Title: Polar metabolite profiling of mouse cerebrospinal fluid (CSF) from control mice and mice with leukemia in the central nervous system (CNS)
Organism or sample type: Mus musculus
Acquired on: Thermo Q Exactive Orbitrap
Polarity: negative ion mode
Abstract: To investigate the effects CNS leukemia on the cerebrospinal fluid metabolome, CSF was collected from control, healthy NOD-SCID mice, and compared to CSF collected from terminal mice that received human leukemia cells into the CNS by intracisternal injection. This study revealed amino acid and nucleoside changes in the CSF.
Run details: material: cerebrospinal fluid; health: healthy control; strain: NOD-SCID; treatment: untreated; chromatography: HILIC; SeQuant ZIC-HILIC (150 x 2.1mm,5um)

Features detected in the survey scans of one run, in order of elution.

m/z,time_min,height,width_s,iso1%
378.037,9.78,7.2e5,31,-
317.052,9.78,6.7e5,27,-
214.049,9.78,6.6e5,13,-
118.015,9.78,3.9e5,29,-
339.960,9.80,3.1e6,17,14
371.048,9.81,1.8e6,24,-
322.078,9.81,6.4e5,39,-
137.025,9.81,5.7e5,59,-
213.041,9.81,4.0e5,33,-
139.004,9.81,3.7e5,18,-
174.041,9.84,4.7e6,13,-
273.025,9.84,4.6e6,13,11
257.982,9.84,1.9e6,3,-
185.009,9.84,9.4e5,32,-
295.885,9.84,8.7e5,30,-
251.041,9.84,7.9e5,16,-
197.996,9.84,6.5e5,8,-
197.978,9.84,6.3e5,19,-
207.051,9.84,5.4e5,24,-
200.986,9.84,4.3e5,18,-
208.046,9.84,3.7e5,13,-
131.083,9.86,1.3e6,13,-
351.057,9.86,7.0e5,27,-
197.978,9.86,6.7e5,33,-
431.048,9.86,4.3e5,13,-
107.024,9.86,4.2e5,24,-
134.046,9.89,2.8e6,18,-
152.060,9.89,2.5e6,11,-
146.046,9.89,2.3e6,21,-
229.036,9.89,2.3e6,17,-
174.088,9.89,1.1e6,13,-
650.042,9.89,4.2e5,26,-
333.047,9.92,4.1e6,18,-
239.115,9.92,3.4e6,13,10
249.062,9.92,2.1e6,20,13
213.982,9.92,1.6e6,100,-
301.057,9.92,1.6e6,17,12
321.083,9.92,1.4e6,35,-
144.030,9.92,1.1e6,110,-
381.105,9.92,8.2e5,24,-
352.998,9.92,6.1e5,11,-
100.988,9.92,5.0e5,10,-
192.052,9.92,5.0e5,11,-
96.977,9.92,4.0e5,10,-
201.041,9.94,3.8e6,16,-
316.068,9.94,8.7e5,20,-
76.970,9.94,8.1e5,113,-
137.036,9.94,7.7e5,54,-
95.980,9.94,6.1e5,76,-
367.032,9.94,3.9e5,27,-
193.035,9.97,4.7e6,11,-
447.059,9.97,2.8e6,11,19
361.023,9.97,9.8e5,25,-
362.054,9.97,8.3e5,10,-
446.063,9.97,6.8e5,10,-
232.046,9.97,6.7e5,48,-
151.994,9.97,5.9e5,10,-
475.054,9.97,5.1e5,14,-
535.075,9.97,4.2e5,11,-
300.049,9.97,3.9e5,11,-
379.033,9.99,2.7e6,36,-
477.070,9.99,2.5e6,11,20
405.029,10.00,2.0e6,11,17
362.042,10.00,1.6e6,16,-
72.993,10.00,1.2e6,18,-
367.089,10.00,7.5e5,33,-
191.010,10.00,6.9e5,53,-
476.073,10.00,6.3e5,11,-
247.094,10.00,5.7e5,11,-
326.110,10.00,4.0e5,20,-
378.049,10.00,3.8e5,33,-
425.004,10.02,3.4e6,10,16
137.041,10.02,1.8e6,13,-
493.065,10.02,1.4e6,19,-
272.041,10.02,1.3e6,16,-
213.002,10.02,1.1e6,13,-
502.981,10.02,9.7e5,10,26
132.030,10.02,9.6e5,14,-
507.062,10.02,9.3e5,13,-
217.016,10.02,8.9e5,14,-
294.994,10.02,8.2e5,14,-
374.054,10.02,7.9e5,16,-
191.012,10.02,6.9e5,10,-
261.025,10.02,6.7e5,15,-
188.057,10.02,6.4e5,14,-
461.075,10.02,5.6e5,8,-
505.065,10.02,5.4e5,27,-
599.021,10.02,5.2e5,7,-
100.988,10.02,4.8e5,8,-
314.052,10.02,4.7e5,51,-
304.061,10.02,4.3e5,11,-
193.062,10.02,3.9e5,14,-
541.997,10.04,4.6e5,17,-
261.062,10.05,4.1e6,21,-
118.999,10.05,2.0e6,14,-
503.055,10.05,1.8e6,13,24
257.982,10.05,1.7e6,3,-
202.036,10.05,9.7e5,19,-
465.089,10.05,9.4e5,19,-
136.040,10.05,9.0e5,279,-
453.089,10.05,6.2e5,18,-
246.062,10.05,5.4e5,24,-
230.031,10.05,4.9e5,10,-
102.020,10.05,4.9e5,29,-
406.993,10.05,4.1e5,10,-
418.044,10.05,3.9e5,32,-
126.020,10.08,1.7e6,217,-
181.014,10.08,1.1e6,37,-
332.063,10.08,9.8e5,19,-
458.041,10.08,6.3e5,21,12
279.948,10.08,5.8e5,15,-
225.041,10.08,5.2e5,18,-
369.004,10.08,4.2e5,13,-
298.029,10.08,3.9e5,13,-
256.046,10.08,3.8e5,10,-
364.070,10.10,1.4e6,16,40
221.030,10.10,1.6e6,19,-
212.020,10.10,1.5e6,14,-
398.054,10.10,7.7e5,11,-
201.004,10.10,5.9e5,14,-
125.036,10.10,3.9e5,24,-
307.031,10.12,8.7e5,14,-
297.026,10.13,3.2e6,11,-
439.110,10.13,2.1e6,28,-
251.052,10.13,2.0e6,16,-
291.084,10.13,1.7e6,14,-
361.042,10.13,1.1e6,20,-
403.052,10.13,9.4e5,25,19
415.053,10.13,6.1e5,23,-
197.979,10.13,6.0e5,14,-
508.054,10.13,5.1e5,11,-
262.065,10.13,5.1e5,18,-
259.057,10.13,4.6e5,13,-
163.051,10.13,4.6e5,14,-
200.986,10.13,4.1e5,16,-
168.030,10.13,3.7e5,19,-
80.975,10.16,1.3e6,11,-
257.982,10.16,9.3e5,3,-
152.989,10.16,9.1e5,110,-
100.988,10.16,4.9e5,10,-
125.002,10.16,4.0e5,29,-
289.057,10.18,1.5e6,15,-
198.041,10.18,1.4e6,19,-
357.047,10.18,1.2e6,18,-
228.051,10.18,6.2e5,14,-
125.007,10.18,5.7e5,10,-
227.020,10.18,4.2e5,14,-
153.990,10.18,4.1e5,6,-
186.038,10.18,3.8e5,8,-
223.046,10.21,2.2e6,11,-
189.052,10.21,1.3e6,40,-
276.073,10.21,8.9e5,15,-
458.903,10.21,5.6e5,15,-
176.057,10.21,4.2e5,14,-
192.052,10.21,4.1e5,11,-
268.030,10.21,4.1e5,13,-
303.036,10.24,1.0e6,20,25
359.063,10.24,9.8e5,19,-
355.052,10.24,8.3e5,15,-
148.062,10.24,7.4e5,67,-
426.023,10.24,4.6e5,13,-
421.063,10.24,3.8e5,11,-
210.029,10.26,3.0e6,11,-
382.080,10.26,1.1e6,12,20
262.057,10.26,7.9e5,15,-
78.959,10.26,6.1e5,11,-
317.015,10.26,4.6e5,14,-
321.066,10.26,4.3e5,19,-
274.105,10.29,2.6e6,11,11
222.062,10.29,7.1e5,15,-
206.031,10.29,5.0e5,6,-
389.058,10.29,3.9e5,14,-
218.031,10.32,4.8e6,35,11
231.015,10.32,1.2e6,13,-
397.044,10.32,1.2e6,13,-
397.965,10.32,7.5e5,5,-
257.982,10.32,7.5e5,4,-
290.052,10.32,6.6e5,19,-
289.020,10.32,5.7e5,10,-
586.994,10.32,5.4e5,5,-
307.989,10.32,4.1e5,5,-
381.049,10.34,4.1e6,15,16
127.999,10.34,2.7e6,67,-
429.059,10.34,1.5e6,11,-
120.067,10.34,1.3e6,440,-
217.016,10.34,1.3e6,13,-
129.024,10.34,1.2e6,13,-
361.018,10.34,1.1e6,7,-
353.054,10.34,1.1e6,12,-
380.052,10.34,1.0e6,12,-
129.014,10.34,9.2e5,10,-
423.040,10.34,8.3e5,11,-
137.035,10.34,6.6e5,6,-
347.043,10.34,6.5e5,12,-
353.073,10.34,6.2e5,35,-
343.029,10.34,5.7e5,11,-
439.054,10.34,5.2e5,11,-
91.040,10.34,4.6e5,41,-
421.044,10.34,4.5e5,14,-
211.025,10.34,3.8e5,8,-
